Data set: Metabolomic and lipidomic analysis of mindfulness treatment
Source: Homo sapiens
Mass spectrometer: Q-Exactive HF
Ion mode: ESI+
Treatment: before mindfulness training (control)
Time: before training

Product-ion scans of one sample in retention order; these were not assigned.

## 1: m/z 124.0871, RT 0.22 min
83.061 8
101.009 24
119.019 100
124.087 69

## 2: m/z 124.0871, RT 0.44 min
83.061 7
101.009 25
119.019 100
124.087 54

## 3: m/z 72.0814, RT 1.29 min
55.055 9
56.050 16
57.058 39
70.066 10
72.081 100

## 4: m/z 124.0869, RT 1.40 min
101.009 24
119.019 100
124.087 26

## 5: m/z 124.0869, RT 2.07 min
83.061 5
101.009 24
119.019 100
124.087 43

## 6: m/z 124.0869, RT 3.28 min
83.061 3
101.009 21
119.019 100
124.087 24

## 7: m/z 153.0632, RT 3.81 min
95.050 18
135.091 14
136.087 17
153.065 100

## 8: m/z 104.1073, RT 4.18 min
58.066 29
60.082 37
61.266 3
62.233 3
64.471 3
69.114 3
72.686 4
89.855 3
104.107 100

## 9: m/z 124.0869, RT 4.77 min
83.061 3
101.009 21
119.019 100
124.087 24

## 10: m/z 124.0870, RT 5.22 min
83.061 3
101.009 21
119.019 100
124.087 25

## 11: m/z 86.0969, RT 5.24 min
54.955 1
69.071 11
78.068 1
86.097 100

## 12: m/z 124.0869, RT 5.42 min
83.061 3
101.009 21
119.019 100
124.087 24

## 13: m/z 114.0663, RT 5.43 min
71.061 9
73.048 10
79.055 10
91.058 9
114.066 100

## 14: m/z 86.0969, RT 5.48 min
58.612 1
69.070 10
86.097 100

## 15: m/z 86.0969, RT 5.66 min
69.071 11
77.844 1
86.097 100

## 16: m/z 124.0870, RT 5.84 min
83.061 3
101.009 25
119.019 100
124.087 25

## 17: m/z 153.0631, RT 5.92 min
87.102 14
89.076 16
135.092 64
153.065 100

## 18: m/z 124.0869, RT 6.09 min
101.009 26
119.019 100
124.087 26

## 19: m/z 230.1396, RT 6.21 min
98.976 2
116.987 2
124.087 11
148.087 3
230.140 100

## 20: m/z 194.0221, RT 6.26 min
58.066 15
107.049 2
135.044 55
149.060 2
194.022 100

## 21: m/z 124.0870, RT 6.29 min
101.009 24
119.019 100
124.087 24

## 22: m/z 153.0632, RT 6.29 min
59.083 21
135.056 24
135.092 74
153.065 100

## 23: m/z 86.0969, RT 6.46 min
57.058 2
58.066 4
63.072 2
69.070 17
86.097 100

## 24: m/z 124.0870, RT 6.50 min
83.061 3
101.009 22
119.019 100
124.087 20

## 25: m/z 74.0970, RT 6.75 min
56.050 10
57.280 2
63.909 1
74.097 100

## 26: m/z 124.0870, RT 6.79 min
101.009 25
119.019 100
124.087 18

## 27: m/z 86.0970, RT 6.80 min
58.066 4
69.035 3
69.071 11
86.097 100

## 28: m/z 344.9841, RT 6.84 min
104.993 87
262.981 100
344.984 10

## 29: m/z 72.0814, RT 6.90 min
53.039 6
55.055 86
56.050 11
57.058 46
72.081 100

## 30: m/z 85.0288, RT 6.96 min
56.050 2
57.034 6
68.050 3
77.992 2
85.029 100

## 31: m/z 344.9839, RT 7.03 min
104.993 80
262.981 100
344.984 13

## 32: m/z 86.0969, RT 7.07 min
57.938 3
69.071 13
86.097 100

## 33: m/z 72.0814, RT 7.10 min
53.039 4
55.055 65
56.050 8
57.058 33
72.081 100

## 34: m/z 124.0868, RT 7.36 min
83.061 3
101.009 25
119.019 100
124.087 42

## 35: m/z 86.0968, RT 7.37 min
58.066 3
69.071 13
86.097 100

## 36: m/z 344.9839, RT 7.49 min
104.993 98
180.979 4
262.981 100
344.986 12

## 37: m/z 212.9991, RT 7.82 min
62.982 47
87.978 9
88.076 18
213.000 100

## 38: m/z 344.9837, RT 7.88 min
104.993 100
128.954 6
180.978 4
262.981 100
344.984 12

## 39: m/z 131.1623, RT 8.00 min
57.071 13
58.074 16
62.983 6
74.097 17
75.100 9
131.163 100

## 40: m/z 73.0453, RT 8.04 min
56.050 100
73.045 22

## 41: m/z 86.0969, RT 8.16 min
58.066 2
69.071 11
86.097 100

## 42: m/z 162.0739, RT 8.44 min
60.082 69
85.029 25
102.092 29
103.039 100

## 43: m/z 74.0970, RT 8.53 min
56.050 15
57.034 2
57.045 2
62.573 1
70.896 1
74.097 100

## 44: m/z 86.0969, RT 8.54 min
58.066 3
69.034 3
69.071 12
86.097 100

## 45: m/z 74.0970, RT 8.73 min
56.050 13
57.034 2
57.054 2
67.631 1
70.981 1
74.097 100

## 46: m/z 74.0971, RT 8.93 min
56.050 12
57.034 2
57.046 1
57.054 1
62.715 1
74.097 100

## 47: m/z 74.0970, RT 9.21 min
52.990 1
56.050 13
57.034 2
57.045 1
57.236 1
74.097 100

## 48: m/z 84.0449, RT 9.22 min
56.050 32
71.083 1
84.045 100

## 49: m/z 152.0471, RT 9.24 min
58.066 41
59.074 30
124.076 2
124.086 2
152.047 100

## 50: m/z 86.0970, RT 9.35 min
58.066 3
69.071 10
86.097 100

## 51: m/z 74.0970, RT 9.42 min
52.555 1
56.050 10
57.034 2
57.045 1
66.136 1
74.097 100
